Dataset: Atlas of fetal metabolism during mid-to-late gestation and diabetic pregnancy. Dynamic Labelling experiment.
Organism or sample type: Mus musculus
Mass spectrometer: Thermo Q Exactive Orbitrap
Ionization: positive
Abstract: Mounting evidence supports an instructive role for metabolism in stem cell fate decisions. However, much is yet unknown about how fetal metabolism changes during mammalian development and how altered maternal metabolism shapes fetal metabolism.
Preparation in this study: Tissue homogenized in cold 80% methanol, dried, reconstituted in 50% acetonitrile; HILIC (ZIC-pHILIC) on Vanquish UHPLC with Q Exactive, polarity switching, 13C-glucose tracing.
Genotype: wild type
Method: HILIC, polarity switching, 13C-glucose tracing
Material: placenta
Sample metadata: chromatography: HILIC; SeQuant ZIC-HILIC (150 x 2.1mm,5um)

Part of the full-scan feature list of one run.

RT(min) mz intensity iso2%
0.63 113.1154 3.9e5 -
0.63 149.0229 1.3e5 -
1.55 504.3217 2.5e5 -
1.60 234.0763 6.4e5 -
1.60 836.5400 1.6e5 -
1.60 904.5874 1.4e5 -
1.60 299.2569 1.3e5 -
1.60 627.5326 9.1e4 -
1.71 748.5247 1.1e5 -
1.76 282.2779 4.1e8 2
1.76 563.5487 5.9e7 8
1.76 561.5332 1.3e7 -
1.76 265.2517 1.1e7 -
1.76 247.2412 3.5e6 -
1.76 245.2255 2.5e6 -
1.76 304.2597 2.3e6 -
1.76 782.5662 1.6e6 -
1.76 310.3090 1.6e6 -
1.76 198.1846 1.1e6 -
1.76 184.1690 1.1e6 -
1.76 170.1533 8.1e5 -
1.76 156.1378 8.1e5 -
1.76 70.5688 7.8e5 -
1.76 226.2158 7.8e5 -
1.76 806.5661 7.7e5 -
1.76 142.1222 6.4e5 -
1.76 338.3402 5.2e5 -
1.76 118.0650 5.1e5 -
1.76 109.1012 4.9e5 -
1.76 240.2314 4.9e5 -
1.76 591.5804 4.9e5 -
1.76 135.1164 4.5e5 -
1.76 163.1476 4.4e5 -
1.76 105.0698 4.1e5 -
1.76 312.3241 4.0e5 -
1.76 71.0852 3.9e5 -
1.76 128.1067 3.6e5 -
1.76 224.2000 3.5e5 -
1.76 165.1633 3.2e5 -
1.76 121.1010 3.1e5 -
1.76 210.1846 3.0e5 -
1.76 780.5498 2.9e5 -
1.76 526.2905 2.7e5 -
1.76 196.1688 2.6e5 -
1.76 177.1631 2.3e5 -
1.76 153.1269 2.2e5 -
1.76 181.1580 2.0e5 -
1.76 191.1788 1.9e5 -
1.76 107.0855 1.8e5 -
1.76 95.0857 1.8e5 -
1.76 151.1477 1.7e5 -
1.76 137.1320 1.5e5 -
1.76 804.5485 1.5e5 -
1.76 832.5792 1.3e5 -
1.76 830.5652 1.3e5 -
1.76 119.0853 1.3e5 -
1.76 168.1377 1.1e5 -
1.76 792.5497 1.1e5 -
1.76 86.0591 1.1e5 -
1.76 81.0702 1.1e5 -
1.76 279.2305 9.6e4 -
1.76 111.1168 9.5e4 -
1.76 766.5708 9.3e4 -
1.76 730.5345 9.1e4 -
1.76 140.1065 9.1e4 -
1.76 81.0689 8.8e4 -
1.81 280.2627 6.4e7 7
1.81 256.2626 3.0e7 1
1.81 284.2935 1.4e7 2
1.81 263.2360 9.6e6 -
1.81 537.5333 8.5e6 -
1.81 387.1786 3.4e6 -
1.81 228.2314 2.5e6 -
1.81 278.2471 2.2e6 24
1.81 298.2728 1.5e6 -
1.81 302.2439 1.5e6 -
1.81 758.5663 1.4e6 -
1.81 296.2570 1.1e6 -
1.81 535.5174 9.6e5 -
1.81 212.2002 9.6e5 -
1.81 320.2544 9.4e5 -
1.81 559.5174 8.6e5 -
1.81 404.2052 8.1e5 -
1.81 810.5972 6.6e5 24
1.81 149.1320 5.4e5 -
1.81 114.0913 5.4e5 -
1.81 297.2891 5.3e5 -
1.81 438.2960 4.9e5 -
1.81 734.5662 4.5e5 -
1.81 318.2393 4.5e5 -
1.81 283.2977 4.3e5 -
1.81 294.2410 4.3e5 -
1.81 732.5504 4.2e5 -
1.81 808.5803 4.1e5 -
1.81 83.0849 3.5e5 -
1.81 261.2208 3.4e5 -
1.81 179.1789 3.2e5 -
1.81 482.3217 3.2e5 -
1.81 123.1166 3.0e5 -
1.81 72.0440 2.6e5 -
